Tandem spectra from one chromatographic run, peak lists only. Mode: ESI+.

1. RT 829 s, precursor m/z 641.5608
strong (>30%): 196.0926 214.0473 527.2317
medium (5-30%): 197.0151 197.1633 215.0102 231.9594 341.0842 359.1444 409.2614 427.2456 428.2068 428.9905 445.2555 462.1215 462.2878 463.1786 493.3512 509.1163 528.2368 558.7659 568.2719 590.6160 612.1229 612.2883 622.6708 623.3334 626.1517

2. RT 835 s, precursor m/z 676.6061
strong (>30%): 336.1044 350.1353 463.1850 549.2325 563.2442
medium (5-30%): 218.0649 232.0882 236.0484 337.1168 351.1963 354.1325 368.1281 449.2133 464.2154 550.2317 564.2056 565.2269
weak (<5%): 196.0667 338.1016 450.1589 481.2007

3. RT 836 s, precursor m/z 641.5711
strong (>30%): 196.0942 214.0522 527.2389
medium (5-30%): 186.0150 197.1324 427.1658 428.0993 445.0535 528.2355 612.2313 637.5195
weak (<5%): 210.1055 215.0968 268.1273 314.1170 399.1914 415.2026 529.2980 595.3027 598.1232 607.3595 609.1952 613.1716 622.1156 622.3433 622.6935 623.1918 639.4670

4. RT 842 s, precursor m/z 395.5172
strong (>30%): 269.1673 293.1747 311.1671 377.2437
medium (5-30%): 185.1357 211.1240 227.1787 237.1276 241.0950 251.1191 252.1125 253.1310 270.1373 271.0840 283.1838 294.1710 295.1914 297.1228 307.1618 312.2100 325.1931 326.2340 335.1987 337.2512 378.2424
weak (<5%): 125.1216 223.0682 308.1860

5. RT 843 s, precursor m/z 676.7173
strong (>30%): 336.1031 350.1310 463.2016 549.2206 563.2101 564.2144
medium (5-30%): 218.0616 232.0751 337.0883 338.1090 351.1974 354.1357 368.1377 449.1863 464.1650 550.2162 565.2000
weak (<5%): 219.0162 220.1325 235.9952 250.0549 352.1386 355.0978 450.2489 477.1492 481.2947 589.2946 653.5257

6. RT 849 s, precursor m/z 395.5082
strong (>30%): 269.1439 293.1613 311.1450 377.2486
medium (5-30%): 197.0826 211.0787 215.1302 227.0977 241.1215 251.1258 253.1311 270.0977 271.1586 283.1227 294.1901 297.0943 307.2010 308.1788 312.1789 325.1636 337.2241 376.2742 378.1983
weak (<5%): 185.0882 209.0664 225.0927 254.1717 335.1603

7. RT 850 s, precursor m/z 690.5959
strong (>30%): 336.0944 350.1231 463.2088 563.2432 577.2318
medium (5-30%): 218.0710 232.0862 337.0322 351.1564 368.1072 464.1985 477.2288 564.1877 578.2045
weak (<5%): 210.0800 233.0798 236.0766 250.0692 352.1194 354.1287 465.2243 478.1796 481.2363 495.0938 565.1835 576.2358 579.2238 643.0741

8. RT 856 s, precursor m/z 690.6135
strong (>30%): 336.1026 350.1045 563.2130 577.2638
medium (5-30%): 218.0546 232.0563 250.0656 337.0915 351.1235 368.1322 463.1997 464.1987 477.2433 564.2040 578.2185
weak (<5%): 233.0887 352.2384 354.1463 369.1146 478.2054 479.2592 481.3266 565.1929 579.2209

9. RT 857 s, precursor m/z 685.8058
strong (>30%): 640.2605 641.2448 668.3038
medium (5-30%): 196.0339 669.3080
weak (<5%): 197.1225 210.0615 214.0677 427.2672 515.2102 527.2687 616.3720 642.1318 642.3394 666.6610 667.6398 683.5372

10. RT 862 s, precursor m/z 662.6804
strong (>30%): 336.1144 449.1797 549.1962
medium (5-30%): 218.0669 337.1187 338.1124 354.1347 450.1176 550.1646 551.2673
weak (<5%): 219.0547 467.1512 495.1953 552.1964

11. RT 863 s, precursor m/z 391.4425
strong (>30%): 148.9651 279.0159
medium (5-30%): 113.1003 149.9903 166.9153 260.9323
weak (<5%): 167.9622 259.9864 279.7690 307.1593

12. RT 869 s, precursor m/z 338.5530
strong (>30%): 303.2482 321.2611
medium (5-30%): 109.0768 111.1395 121.0698 135.1018 137.1207 149.0942 163.0616 177.0950 191.0882 198.1370 205.1069 212.1315 226.1619 240.1138 254.1787 304.2527 322.2753
weak (<5%): 107.0740 123.0531 125.0941 142.0749 153.0786 184.2275 233.1797 247.2092 282.2635

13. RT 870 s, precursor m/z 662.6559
strong (>30%): 336.1085 449.1990 549.1995
medium (5-30%): 218.0516 337.0742 354.1165 450.2151 550.2131
weak (<5%): 236.0832 338.1094 467.2281 551.1821 607.2350

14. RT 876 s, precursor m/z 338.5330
strong (>30%): 303.2377 321.2478
medium (5-30%): 125.0560 135.0974 149.1002 163.0862 177.1091 191.0813 205.1106 226.1837 233.1567 240.1834 247.2192 254.1784 304.2893 322.2278
weak (<5%): 109.1168 114.0807 121.0697 123.1478 153.0501 156.0959 170.1440 198.1238 209.0325 212.2330 268.1863 296.1842

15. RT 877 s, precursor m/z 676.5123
strong (>30%): 336.1189 350.1187 549.2027 563.2213
medium (5-30%): 218.0873 232.0215 236.0557 337.1215 351.1110 354.1059 449.1880 463.2558 464.2008 550.1981 564.2342
weak (<5%): 218.9935 268.0671 338.1465 352.1581 368.1030 450.1597 565.2207

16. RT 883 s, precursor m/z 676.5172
strong (>30%): 336.1022 350.1175 463.2245 549.2036 563.2336
medium (5-30%): 218.0495 232.0733 337.1025 351.1533 354.1167 368.1537 449.1609 464.2522 550.2090 564.1929 565.1730
weak (<5%): 219.0516 236.0652 250.0984 254.0503 338.1254 339.1557 351.9335 450.1223 465.1147 551.1679 643.1381

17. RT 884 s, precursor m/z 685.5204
strong (>30%): 640.2764 641.2772 668.2996
medium (5-30%): 196.1136 214.1233 428.9846 429.9439 669.2799
weak (<5%): 196.9738 210.0556 355.0043 427.2091 513.2636 527.1849 556.3467 573.3301 587.2908 612.2031 615.4086 666.5656 667.5353 683.3542

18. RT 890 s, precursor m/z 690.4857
strong (>30%): 336.1035 350.1138 563.2148 577.2377
medium (5-30%): 218.0454 232.0530 337.1494 351.1332 368.1398 463.1654 464.1712 477.2043 564.2280 578.1753
weak (<5%): 233.1283 250.0733 354.0512 369.1363 478.1330 565.2590 578.3359 579.2133 598.8868 653.8748 670.0845

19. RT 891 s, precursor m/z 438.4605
strong (>30%): 296.2636 297.2572 392.2842 421.1745
medium (5-30%): 121.1468 142.0321 160.0316 163.9906 165.1156 195.0053 224.1065 254.1302 293.8817 310.2407 322.2346 336.1360 340.2207 374.2525 393.2639 394.4122 420.2274 420.8932 421.7873 422.2229
weak (<5%): 140.0603 240.2672 332.9594 337.8040

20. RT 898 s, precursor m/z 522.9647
strong (>30%): 270.2614 298.3148
medium (5-30%): 271.2286 299.2602
weak (<5%): 296.3069 300.3199

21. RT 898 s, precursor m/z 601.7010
strong (>30%): 205.1264 245.0779 249.1047 263.1487 265.2138 319.2166 337.1818 419.3361 433.2963 475.1828 509.4221 527.3309 528.4840 533.2115 545.2460 545.4944 546.5491
medium (5-30%): 174.9999 220.0216 225.1881 243.1263 292.7717 321.1724 492.5544 503.2570 532.3147 545.6483 583.4658

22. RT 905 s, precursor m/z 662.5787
strong (>30%): 336.1054 449.1835 549.2139 550.2266
medium (5-30%): 218.0710 337.0947 354.1359 450.1725 551.2659
weak (<5%): 236.0594 338.1049 355.1223 467.1349 552.2701 563.2935 607.2897

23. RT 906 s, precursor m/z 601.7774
strong (>30%): 247.1407 265.1688 319.3215 527.4247 545.4310 583.4519
medium (5-30%): 177.0667 189.1292 191.0127 218.2721 221.9756 263.2136 291.1172 298.2719 303.2324 333.0531 345.2055 346.0619 405.1663 419.3492 473.1998 509.1267 509.3904 532.1165 560.6780 568.3046 576.2095 585.3155

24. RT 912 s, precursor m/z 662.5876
strong (>30%): 336.1048 449.2017 549.2147
medium (5-30%): 218.0332 337.0845 354.1403 450.2043 550.1517 551.2404
weak (<5%): 196.0670 236.1037 338.0826 451.1747 467.1921 607.3535

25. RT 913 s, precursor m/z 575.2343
strong (>30%): 235.0505 291.0271
medium (5-30%): 175.0533 239.1386 245.0979 257.1146 313.1519 319.2550 327.2361 328.1351 339.1114 361.2651 393.1333 423.0226 503.2232 507.3057 508.3907 545.1708 567.5900
weak (<5%): 160.9980 320.3177 340.3658 455.2472 461.0843 475.2503 479.0559 557.2896 559.0227

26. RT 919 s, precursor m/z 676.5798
strong (>30%): 336.1142 350.1302 463.2078 549.2242 563.2273 564.2617
medium (5-30%): 218.0668 232.0905 337.1276 351.1250 354.1479 389.1368 449.1952 464.1925 541.2685 550.2051 565.2289
weak (<5%): 210.1272 219.0652 233.0694 236.0291 250.0738 368.0981 419.1135 450.2029 465.2347 481.2566 542.2468

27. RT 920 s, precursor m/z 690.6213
strong (>30%): 336.0970 350.1360 463.2053 563.2245 577.2375
medium (5-30%): 232.0757 337.1398 351.1336 352.1395 368.1407 464.2110 477.2083 564.2761 578.2502
weak (<5%): 210.1410 218.0462 233.1054 250.0577 338.0820 354.1099 369.1127 478.3346 479.1432 565.1364 579.1704

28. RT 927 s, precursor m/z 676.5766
strong (>30%): 336.1132 350.1199 463.1966 549.2354 563.2655
medium (5-30%): 218.0349 232.0380 337.1282 351.0796 354.1328 449.1567 464.2269 550.3169 564.2700
weak (<5%): 219.0365 223.9905 236.0400 335.2716 338.0995 355.1569 368.1224 450.1711 467.2323 482.1884 565.2181

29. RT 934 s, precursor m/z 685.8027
strong (>30%): 640.2953 641.2480 668.2570
medium (5-30%): 196.0601 209.9906 214.1614 216.0529 367.2597 427.1565 428.9453 515.0751 515.2799 527.2356 527.9281 552.3291 552.6697 598.2094 626.3344 640.0281 641.9643 642.1992 659.8381 667.5266 669.3710 683.1788
weak (<5%): 334.9291 427.3366 666.9293

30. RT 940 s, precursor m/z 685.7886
strong (>30%): 640.3048 641.2671 668.3322
medium (5-30%): 196.0613 374.8650 444.5294 515.2291 666.5048 667.5213 669.3767
weak (<5%): 213.9776 379.3029 405.1159 429.0224 550.9910 612.1156 642.3412

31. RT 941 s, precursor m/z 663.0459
strong (>30%): 336.1279 549.2253 550.2575 551.2299 607.2754
medium (5-30%): 218.0150 337.1181 354.1033 449.1805 450.2319 495.1978 496.2342 552.2258 608.2706
weak (<5%): 236.1277 338.1173 467.2080

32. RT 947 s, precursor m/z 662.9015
strong (>30%): 336.1048 449.1769 549.2085 550.2078
medium (5-30%): 218.0609 337.1284 354.1195 450.1378 495.2136 551.2135 607.3176
weak (<5%): 236.0935 338.1484 355.1225 496.2595 552.2637 608.2946

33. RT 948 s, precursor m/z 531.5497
strong (>30%): 194.9767 251.0199 359.1811
medium (5-30%): 196.0071 227.0563 252.0250 263.0191 293.0170 318.9911 337.1202 337.3141 349.0643 422.3546 439.1347 457.3533 474.3376 475.3219 512.0979 513.2822 514.3004 515.2327
weak (<5%): 279.1158 282.9907 303.1586 485.4879 486.3989 487.1953 495.3344

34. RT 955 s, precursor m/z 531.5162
strong (>30%): 195.0475 251.0226
medium (5-30%): 196.1168 213.1200 217.1716 229.1761 337.1915 338.2167 349.0701 350.1702 359.1548 411.3593 421.2758 461.2784 463.2481 471.2819 485.1833 487.1914 490.1156 493.4218 502.5145 511.4066 512.3835 513.2794 514.5103 515.2169 529.2303
weak (<5%): 495.3177

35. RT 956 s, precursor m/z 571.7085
strong (>30%): 235.0797 291.1024 371.1228
medium (5-30%): 292.0168 337.1714 359.2127 372.1074 503.1910 553.2112 555.9844
weak (<5%): 236.0024 313.1297 352.8848 360.1355 373.2058 383.7826 386.0856 442.3043 456.3351 504.3324 512.4918 525.8669 551.5955 552.1599 552.3896 554.1389 555.2594 563.4281

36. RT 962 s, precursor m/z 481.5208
strong (>30%): 355.1573
medium (5-30%): 325.1448 356.1226
weak (<5%): 326.1627 357.0915 453.1747

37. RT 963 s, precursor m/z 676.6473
strong (>30%): 336.1168 350.1208 463.1737 549.2058 563.2292
medium (5-30%): 218.0658 232.0213 337.1189 351.1382 354.1113 368.1202 449.1814 450.1657 464.1693 550.1588 564.2174 565.1737
weak (<5%): 196.0799 219.0607 233.0448 338.0880 341.0246 352.1400 355.0849 356.0842 550.2626 633.3348

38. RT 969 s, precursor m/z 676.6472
strong (>30%): 336.1033 350.1213 549.2177 563.2234
medium (5-30%): 218.0674 232.1016 337.0778 351.1632 354.1889 368.1316 449.1714 463.2082 464.2309 550.1972 564.2520
weak (<5%): 219.0858 352.1303 355.1881 450.2513 465.2106 481.1906 551.2164 562.2731 565.1110

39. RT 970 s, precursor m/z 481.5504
strong (>30%): 355.1385 356.2256 392.3333
medium (5-30%): 283.1342 325.1995 326.1736 393.2957 435.2145 462.4018 464.3635 465.1881
weak (<5%): 238.9750 272.1240 284.1506 323.0912 327.1813 341.1995 354.4148 364.3126 377.1967 410.0673 436.0322 437.2798 446.3063 453.1035 453.3028 463.1998 463.3958

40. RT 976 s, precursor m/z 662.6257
strong (>30%): 336.0842 449.1554 549.1995
medium (5-30%): 218.0167 337.1062 354.1472 550.2195 551.2081
weak (<5%): 196.0689 219.0688 236.0218 355.1151 450.1657 467.1391 562.2929 607.2397

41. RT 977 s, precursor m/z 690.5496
strong (>30%): 336.1328 350.1347 563.2134 577.2284
medium (5-30%): 218.0316 232.0912 337.1221 351.1361 354.1130 368.1059 463.1890 464.2638 477.2142 564.2182 578.2395
weak (<5%): 219.0777 233.0216 236.0502 250.0179 352.1155 407.1624 479.1657 481.3003 517.2924 579.1825 646.3743 673.3143 674.2098

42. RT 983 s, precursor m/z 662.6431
strong (>30%): 336.1261 549.2114
medium (5-30%): 218.0720 337.0991 354.1039 449.1883 450.1567 550.2203 551.2296
weak (<5%): 219.0317 236.0361 477.2519

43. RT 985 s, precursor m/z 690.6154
strong (>30%): 336.1115 350.1203 463.1890 563.2361 577.1917
medium (5-30%): 218.0299 232.0352 337.0962 351.1267 354.1167 368.0988 464.2813 477.1454 564.2206 578.1957
weak (<5%): 219.1015 236.1049 250.1575 349.1805 352.0245 355.0528 478.1977 517.2688 565.1525 570.9594 576.1796 643.4015 673.3344

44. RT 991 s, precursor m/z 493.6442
strong (>30%): 381.2308
medium (5-30%): 269.0614 382.1779
weak (<5%): 383.2256

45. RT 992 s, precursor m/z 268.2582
strong (>30%): 154.9273 211.0037
medium (5-30%): 111.0826 174.9350 176.8528 224.2720
weak (<5%): 112.0531 124.0150 125.9905 135.0996 143.1781 152.0534 209.7719 210.0353 211.7826 211.9987 248.9363 249.8845 251.1000 264.8343 265.2454

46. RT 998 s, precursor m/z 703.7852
strong (>30%): 350.0881 419.1579 569.2434 577.2526
medium (5-30%): 231.9601 242.9905 263.0458 339.0533 351.1647 364.1790 366.0529 421.0220 477.1164 525.2518 533.3966 566.8060 570.3150 570.7435 571.2708 576.5692 591.2422 602.9907 635.4837 636.4051 656.0054 657.3353 661.0342 685.3696

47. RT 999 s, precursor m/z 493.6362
strong (>30%): 381.1797
medium (5-30%): 269.0568 382.1547 383.2308
weak (<5%): 323.8349 324.7546 337.0225 349.1531 350.0567 395.1016 419.1580 423.8700 435.1332 447.1427 447.3974 449.2397 450.8015 466.0324 475.1777 476.3124

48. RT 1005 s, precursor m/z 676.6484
strong (>30%): 336.0970 350.1235 549.2094 563.2191
medium (5-30%): 218.0480 232.0862 337.1158 351.0865 354.1607 449.1934 463.2071 464.2253 550.1971 564.1823
weak (<5%): 196.0814 236.0914 250.1374 338.1102 352.1769 355.1459 368.1412 565.2148

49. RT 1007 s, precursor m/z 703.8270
strong (>30%): 350.1227 577.2256
medium (5-30%): 232.0816 351.1152 368.1024 419.1703 477.2076 478.1270 569.3129 578.2081 579.3269
weak (<5%): 233.0558 250.0532 267.8972 338.2719 339.1631 364.1695 393.1471 394.0391 495.2033 503.0336 545.1470 570.3063 574.1923 590.2175 601.3970 639.1445 657.2634

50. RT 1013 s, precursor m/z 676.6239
strong (>30%): 336.1045 350.1336 549.2268 563.2220
medium (5-30%): 218.0320 232.0594 337.0972 351.1360 354.0562 449.2431 463.2024 464.1516 550.2348 564.1827 565.1823
weak (<5%): 219.0450 236.0491 338.1440 352.0089 355.1323 368.2295 450.1960 481.1400 551.2094

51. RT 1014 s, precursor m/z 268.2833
strong (>30%): 154.9665 211.0000
medium (5-30%): 109.0141 111.9998 174.8935 182.1545 207.0353 212.0462 222.1483 225.0290 226.1156
weak (<5%): 100.0718 101.0528 104.9594 111.1151 150.0195 152.8435 155.9186 175.8657 176.8647 179.1471 221.9594 224.1160 233.0218 238.8962 248.8344 250.1293 262.8651

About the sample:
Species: Fungi
Instrument: amaZon X
Preparation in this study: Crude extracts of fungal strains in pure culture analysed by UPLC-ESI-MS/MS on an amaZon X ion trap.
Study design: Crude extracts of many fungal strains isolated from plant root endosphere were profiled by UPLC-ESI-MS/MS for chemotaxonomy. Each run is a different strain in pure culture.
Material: crude extract of pure fungal culture
Method: UPLC-ESI-MS/MS, amaZon X
Setting: root endosphere isolate
Data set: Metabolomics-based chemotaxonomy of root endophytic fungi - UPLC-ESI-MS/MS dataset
